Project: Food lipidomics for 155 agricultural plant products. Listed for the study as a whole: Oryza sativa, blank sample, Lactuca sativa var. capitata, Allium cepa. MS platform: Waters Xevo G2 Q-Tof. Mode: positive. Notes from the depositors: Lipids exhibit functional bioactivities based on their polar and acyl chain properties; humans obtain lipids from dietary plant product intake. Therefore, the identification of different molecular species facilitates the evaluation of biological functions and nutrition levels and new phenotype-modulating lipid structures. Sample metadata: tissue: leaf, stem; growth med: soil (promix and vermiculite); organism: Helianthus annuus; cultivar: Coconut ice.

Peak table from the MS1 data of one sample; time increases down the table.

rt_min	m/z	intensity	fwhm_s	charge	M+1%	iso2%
0.86	779.401	5.1e2	1	-	-	-
0.86	182.985	3.9e2	3	-	-	-
0.87	285.220	4.4e2	1	-	-	-
0.87	153.124	3.8e2	3	-	-	-
0.87	144.983	6.6e2	10	-	-	-
0.87	181.121	4.7e2	2	-	-	-
0.88	195.117	5.4e2	3	-	-	-
0.88	147.930	9.9e2	2	-	-	-
0.89	191.172	4.4e2	2	-	-	-
0.89	181.123	6.4e2	2	-	-	-
0.89	774.463	3.2e2	2	-	-	-
0.90	454.315	3.7e2	2	-	-	-
0.90	241.199	5.0e2	2	-	-	-
0.90	135.117	4.8e2	5	-	-	-
0.91	359.156	4.5e2	4	-	-	-
0.91	147.935	4.4e2	2	-	-	-
0.91	118.092	3.5e2	4	-	-	-
0.92	170.128	7.6e2	4	-	-	-
0.92	118.087	6.2e2	2	-	-	-
0.94	199.146	5.6e2	3	-	-	-
0.94	146.976	3.3e2	4	-	-	-
0.94	181.125	5.6e2	3	-	-	-
0.95	161.135	6.4e2	4	-	-	-
0.95	293.210	4.9e2	2	-	-	-
0.95	147.932	4.7e2	2	-	-	-
0.95	435.297	4.3e2	3	-	-	-
0.95	175.149	3.9e2	3	-	-	-
0.95	347.258	3.7e2	3	-	-	-
0.95	453.323	8.7e2	3	-	-	-
0.95	149.934	5.8e2	3	-	-	-
0.95	293.290	5.4e2	4	-	-	-
0.95	197.005	3.5e2	4	-	-	-
0.96	195.124	3.3e2	2	-	-	-
0.96	277.181	4.3e2	2	-	-	-
0.96	220.171	4.2e2	6	-	-	-
0.97	221.122	9.1e2	3	1	21	-
0.97	287.237	1.1e3	6	-	-	-
0.97	294.207	8.5e2	5	-	-	-
0.97	188.960	7.3e2	8	-	-	-
0.97	295.211	4.8e2	2	-	-	-
0.97	283.206	4.4e2	2	-	-	-
0.97	149.129	4.0e2	2	-	-	-
0.97	181.119	3.4e2	2	-	-	-
0.98	170.126	4.8e2	2	-	-	-
0.98	159.116	3.4e2	3	-	-	-
0.98	219.172	3.2e2	1	-	-	-
0.98	173.134	6.1e2	2	-	-	-
0.98	147.926	5.2e2	2	-	-	-
0.99	185.131	6.3e2	2	-	-	-
0.99	213.164	4.8e2	5	-	-	-
0.99	270.233	1.0e3	6	-	-	-
0.99	146.980	4.1e2	4	-	-	-
0.99	388.239	3.4e2	2	-	-	-
1.00	190.959	7.1e2	3	-	-	-
1.00	435.303	4.1e2	2	-	-	-
1.00	231.141	4.2e2	2	-	-	-
1.00	171.149	3.3e2	2	-	-	-
1.01	147.935	7.9e2	5	-	-	-
1.01	347.263	4.0e2	2	-	-	-
1.01	221.117	1.2e3	6	-	-	-
1.01	213.166	6.0e2	1	-	-	-
1.01	118.086	4.3e2	5	-	-	-
1.02	387.253	1.3e3	3	-	-	-
1.02	170.130	5.2e2	6	-	-	-
1.02	277.181	8.2e2	3	-	-	-
1.02	293.284	5.3e2	5	-	-	-
1.03	203.111	3.9e2	3	-	-	-
1.03	213.162	3.3e2	1	-	-	-
1.04	295.216	3.1e2	3	-	-	-
1.04	396.306	3.1e2	1	-	-	-
1.05	203.106	4.3e2	2	-	-	-
1.05	149.024	3.2e2	3	-	-	-
1.05	407.277	3.1e2	2	-	-	-
1.05	221.118	6.9e2	2	1	24	-
1.06	207.158	3.3e2	2	-	-	-
1.07	269.221	5.5e2	1	-	-	-
1.07	221.113	5.0e2	2	-	-	-
1.07	144.983	9.3e2	2	-	-	-
1.08	149.933	6.2e2	5	-	-	-
1.09	599.400	8.9e2	2	-	-	-
1.09	144.985	6.2e2	7	-	-	-
1.11	170.132	4.1e2	1	-	-	-
1.11	316.325	3.1e2	2	-	-	-
1.12	155.976	3.9e2	2	-	-	-
1.13	188.961	6.2e2	5	-	-	-
1.13	170.128	4.5e2	2	-	-	-
1.14	149.927	5.1e2	2	-	-	-
1.14	600.414	3.9e2	2	-	-	-
1.14	144.985	6.1e2	5	-	-	-
1.14	147.936	5.3e2	2	-	-	-
1.15	149.935	6.2e2	2	-	-	-
1.15	171.151	4.1e2	4	-	-	-
1.17	147.931	7.5e2	7	-	-	-
1.17	190.963	3.9e2	3	-	-	-
1.18	197.003	4.3e2	2	-	-	-
1.19	299.200	3.3e2	2	-	-	-
1.19	694.393	4.2e2	1	-	-	-
1.20	207.165	3.3e2	2	-	-	-
1.20	170.131	4.9e2	1	-	-	-
1.21	316.324	4.5e2	3	-	-	-
